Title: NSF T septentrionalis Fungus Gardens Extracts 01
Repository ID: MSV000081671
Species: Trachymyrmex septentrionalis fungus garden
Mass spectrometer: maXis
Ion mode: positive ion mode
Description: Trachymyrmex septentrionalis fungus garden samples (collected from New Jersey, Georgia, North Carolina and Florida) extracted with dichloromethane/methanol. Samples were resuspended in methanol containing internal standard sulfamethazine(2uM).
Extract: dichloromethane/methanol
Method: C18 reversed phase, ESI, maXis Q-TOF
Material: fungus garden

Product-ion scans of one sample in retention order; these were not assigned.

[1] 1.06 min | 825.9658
Minor (5 to 20%)	456.057 547.052 548.008 581.746 607.015 622.002 689.991 716.599 822.024
Dominant (over 50%)	825.966

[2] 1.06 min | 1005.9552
Major (20 to 50%)	553.000 599.403 777.031 814.978
Dominant (over 50%)	299.150 354.005 448.086 500.074 922.009 944.000

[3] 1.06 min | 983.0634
Minor (5 to 20%)	439.078 498.991 631.883 651.803 697.928 759.936 796.947 943.987
Major (20 to 50%)	923.029
Dominant (over 50%)	922.015

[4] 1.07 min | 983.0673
Minor (5 to 20%)	468.031 639.451 652.300 751.063 779.342 895.086 923.011 923.073 944.012
Dominant (over 50%)	922.008

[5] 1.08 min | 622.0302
Minor (5 to 20%)	297.058 298.992 306.995 353.162 428.068 506.104 540.014 558.012 558.752
Dominant (over 50%)	622.027

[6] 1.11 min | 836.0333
Minor (5 to 20%)	438.012 462.849 494.073 530.928 554.459 564.994 675.979
Major (20 to 50%)	809.008
Dominant (over 50%)	807.999 836.033

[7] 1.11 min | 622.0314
Minor (5 to 20%)	275.042 308.089 338.154 339.024 353.149 360.983 439.094 441.081 529.099
Dominant (over 50%)	622.024

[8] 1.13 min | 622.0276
Major (20 to 50%)	202.875 305.912 402.018 531.007
Dominant (over 50%)	345.000 380.918 440.504 446.153 456.992 540.016

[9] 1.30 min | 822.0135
Major (20 to 50%)	256.063 462.816 502.313 505.983 508.344 563.170 575.058 581.964 634.107
Dominant (over 50%)	822.023

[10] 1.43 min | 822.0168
Major (20 to 50%)	583.053
Dominant (over 50%)	209.114 247.059 289.026 291.071 386.934 434.325 538.017 581.941 597.145

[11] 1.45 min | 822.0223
Minor (5 to 20%)	209.119 276.004 279.084 474.515 482.002 576.473 794.152
Major (20 to 50%)	354.033 499.936
Dominant (over 50%)	822.012

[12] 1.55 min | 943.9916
Minor (5 to 20%)	386.972 442.482 493.484 498.485 503.857 583.036 587.144 643.507 902.006
Dominant (over 50%)	943.988

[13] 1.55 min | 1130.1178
Trace (up to 5%)	698.249 721.517
Minor (5 to 20%)	207.094 210.124 437.440 677.439 741.987 945.014
Major (20 to 50%)	209.115
Dominant (over 50%)	943.988

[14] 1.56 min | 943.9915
Minor (5 to 20%)	209.113 274.141 321.925 325.299 480.481 557.535 589.062 637.384 696.066
Dominant (over 50%)	943.992

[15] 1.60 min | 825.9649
Minor (5 to 20%)	440.940 453.540 492.020 566.962 583.046 598.191 623.992 679.079 789.999
Dominant (over 50%)	825.967

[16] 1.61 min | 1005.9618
Minor (5 to 20%)	215.027 223.092 248.065 414.050 426.079 677.969 922.015 944.991
Dominant (over 50%)	943.986 1005.961

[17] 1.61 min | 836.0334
Minor (5 to 20%)	447.981 460.923 517.000 538.110 540.084 643.203 680.914 809.001
Major (20 to 50%)	836.045
Dominant (over 50%)	808.003

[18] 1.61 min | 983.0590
Minor (5 to 20%)	237.071 467.382 635.379 639.478 718.560 787.103 924.013 943.977
Major (20 to 50%)	923.013
Dominant (over 50%)	922.008

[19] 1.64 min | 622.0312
Minor (5 to 20%)	186.959 209.113 291.935 333.951 393.964 465.083 507.243 614.957
Major (20 to 50%)	540.005
Dominant (over 50%)	622.027

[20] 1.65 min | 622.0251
Minor (5 to 20%)	173.138 240.055 350.012 376.971 429.480 541.001
Major (20 to 50%)	351.963 393.968 540.016
Dominant (over 50%)	622.026

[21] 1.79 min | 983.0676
Minor (5 to 20%)	375.187 448.372 573.091 655.032 656.955 776.968 924.002 924.046
Major (20 to 50%)	923.001
Dominant (over 50%)	922.015

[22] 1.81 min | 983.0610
Minor (5 to 20%)	258.815 607.084 619.830 630.731 667.487 702.437 715.964 912.987 923.020
Dominant (over 50%)	922.011

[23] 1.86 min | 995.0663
Minor (5 to 20%)	367.068 415.158 444.904 477.535 541.031 555.897 607.471 681.457 879.964
Dominant (over 50%)	922.008

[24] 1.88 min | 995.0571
Minor (5 to 20%)	291.149 328.143 431.005 666.830 766.479 767.927 840.742 923.020 955.961
Dominant (over 50%)	922.011

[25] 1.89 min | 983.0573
Minor (5 to 20%)	338.077 464.940 691.151 696.824 732.796 843.102 943.996 946.358
Major (20 to 50%)	923.011
Dominant (over 50%)	922.015

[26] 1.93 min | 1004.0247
Minor (5 to 20%)	256.130 323.149 485.490 649.536 660.947 698.804 768.488 945.992
Major (20 to 50%)	944.990
Dominant (over 50%)	943.997

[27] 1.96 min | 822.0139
Minor (5 to 20%)	227.129 516.812
Major (20 to 50%)	396.168 506.199 595.934 607.000 682.982 704.337 712.952
Dominant (over 50%)	822.018

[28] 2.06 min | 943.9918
Trace (up to 5%)	790.871 865.949
Minor (5 to 20%)	277.048 478.923 482.518 498.500 541.954 571.093 694.039
Dominant (over 50%)	943.992

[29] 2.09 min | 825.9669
Minor (5 to 20%)	247.094 271.114 452.111 555.845 584.894 690.005 729.939 823.025
Major (20 to 50%)	822.010
Dominant (over 50%)	825.967

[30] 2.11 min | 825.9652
Minor (5 to 20%)	235.097 256.906 299.024 460.946 484.978 504.974 571.568 822.009 823.016
Dominant (over 50%)	825.965

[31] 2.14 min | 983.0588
Minor (5 to 20%)	295.677 346.074 429.023 547.862 712.987 841.224 915.886 943.996
Major (20 to 50%)	923.019
Dominant (over 50%)	922.009

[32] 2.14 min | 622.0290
Minor (5 to 20%)	311.118 416.980 475.975 484.138 540.001 541.009 558.019 570.790
Major (20 to 50%)	410.939
Dominant (over 50%)	622.027

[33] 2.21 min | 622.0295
Minor (5 to 20%)	219.057 300.164 337.140 387.004 394.969 404.078 470.985 540.000 541.016
Dominant (over 50%)	622.027

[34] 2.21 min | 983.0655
Minor (5 to 20%)	206.080 648.915 673.647 701.521 735.083 742.459 920.869 923.011
Major (20 to 50%)	943.999
Dominant (over 50%)	922.004

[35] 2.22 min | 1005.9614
Minor (5 to 20%)	302.025 537.496 641.555 735.466 743.988 797.491 922.075
Major (20 to 50%)	922.007
Dominant (over 50%)	943.996 1005.968

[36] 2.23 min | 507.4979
Dominant (over 50%)	239.095 251.125 349.005 370.968 381.100 401.013 404.494 442.481 451.492 452.949

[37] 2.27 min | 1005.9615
Minor (5 to 20%)	380.945 530.205 816.165
Major (20 to 50%)	729.990 748.353 770.000 922.027 943.982 944.999
Dominant (over 50%)	1005.957

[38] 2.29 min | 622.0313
Minor (5 to 20%)	316.073 372.923 389.174 391.109 415.968 429.922 498.750
Major (20 to 50%)	477.991 539.998
Dominant (over 50%)	622.032

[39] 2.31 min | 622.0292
Minor (5 to 20%)	207.095 284.102 306.988 330.052 441.077 540.092
Major (20 to 50%)	343.174 477.976 540.000
Dominant (over 50%)	622.022

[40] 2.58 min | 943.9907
Minor (5 to 20%)	264.115 311.147 348.012 359.969 409.183 553.972 616.593 625.712 751.079
Dominant (over 50%)	943.992

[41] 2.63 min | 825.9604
Minor (5 to 20%)	241.140 353.104 402.033 456.072 469.992 507.171 566.058 571.095 822.025
Dominant (over 50%)	825.970

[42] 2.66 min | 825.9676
Minor (5 to 20%)	188.992 338.094 512.966 542.045 556.209 557.735 564.402 566.126 693.932
Dominant (over 50%)	825.965

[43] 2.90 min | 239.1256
Minor (5 to 20%)	175.110 176.065 178.025 194.078 198.962 199.110 221.118 239.125
Major (20 to 50%)	195.091
Dominant (over 50%)	223.086

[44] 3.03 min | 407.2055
Minor (5 to 20%)	235.033 266.138 277.175 299.061 333.038 345.173 371.183 389.207 390.183
Dominant (over 50%)	407.206

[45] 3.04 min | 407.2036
Minor (5 to 20%)	189.165 195.116 199.031 219.026 259.095 315.096 317.104 405.182
Major (20 to 50%)	389.200
Dominant (over 50%)	407.203

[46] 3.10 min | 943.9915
Minor (5 to 20%)	531.155 632.644 791.261 848.352
Major (20 to 50%)	489.162 522.539 564.146 666.169 730.201
Dominant (over 50%)	943.985

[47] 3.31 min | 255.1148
Minor (5 to 20%)	179.085 182.081 184.083 194.115 219.067 228.063
Major (20 to 50%)	181.075 195.093 224.089
Dominant (over 50%)	223.087

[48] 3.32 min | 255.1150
Trace (up to 5%)	210.043 242.046
Minor (5 to 20%)	176.979 182.079 183.097 196.098 224.088
Major (20 to 50%)	195.093
Dominant (over 50%)	181.075 223.086

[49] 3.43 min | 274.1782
Minor (5 to 20%)	172.086 179.072 183.081 204.191 209.093 222.106 227.148 231.993 272.188
Dominant (over 50%)	274.179

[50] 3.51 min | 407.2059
Minor (5 to 20%)	172.070 241.158 256.176 267.055 273.028 289.027 391.218
Major (20 to 50%)	389.195 405.196
Dominant (over 50%)	407.203

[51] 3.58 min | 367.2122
Major (20 to 50%)	201.134 237.127 245.155 267.176 291.157 332.193
Dominant (over 50%)	285.186 303.193 331.187 365.192

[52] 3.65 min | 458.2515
Major (20 to 50%)	190.096 207.098 239.027 259.093 272.128 283.126 394.194 426.225 442.184
Dominant (over 50%)	184.074

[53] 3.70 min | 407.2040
Minor (5 to 20%)	177.024 196.099 235.097 239.102 260.112 314.081
Major (20 to 50%)	203.073 333.164
Dominant (over 50%)	405.191 407.209

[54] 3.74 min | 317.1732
Dominant (over 50%)	187.088 195.112 218.157 238.045 246.123 251.190 255.177 269.189 272.130 303.188

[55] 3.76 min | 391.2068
Minor (5 to 20%)	262.144 326.187 371.190 389.121
Major (20 to 50%)	229.123 251.127 359.204 373.200 389.194
Dominant (over 50%)	391.205

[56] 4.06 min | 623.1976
Trace (up to 5%)	233.152 249.117 315.198 317.098 377.148 398.168 573.112
Minor (5 to 20%)	300.065 316.090
Dominant (over 50%)	315.085

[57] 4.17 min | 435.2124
Minor (5 to 20%)	232.068 281.152 298.152 325.144 372.183 400.184 401.180 418.241
Major (20 to 50%)	354.171
Dominant (over 50%)	297.149

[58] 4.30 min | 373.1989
Minor (5 to 20%)	169.042 191.100 217.122 261.226 273.216 287.164 310.989
Major (20 to 50%)	355.154 371.189
Dominant (over 50%)	373.201

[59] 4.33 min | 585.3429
Minor (5 to 20%)	219.179 275.167 285.180 293.170 387.153 400.223
Major (20 to 50%)	184.072 229.160 248.171
Dominant (over 50%)	247.169

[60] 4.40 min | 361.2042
Trace (up to 5%)	191.107 283.178 315.163 328.173
Minor (5 to 20%)	253.160 281.154 301.176 327.156
Major (20 to 50%)	300.165
Dominant (over 50%)	299.163
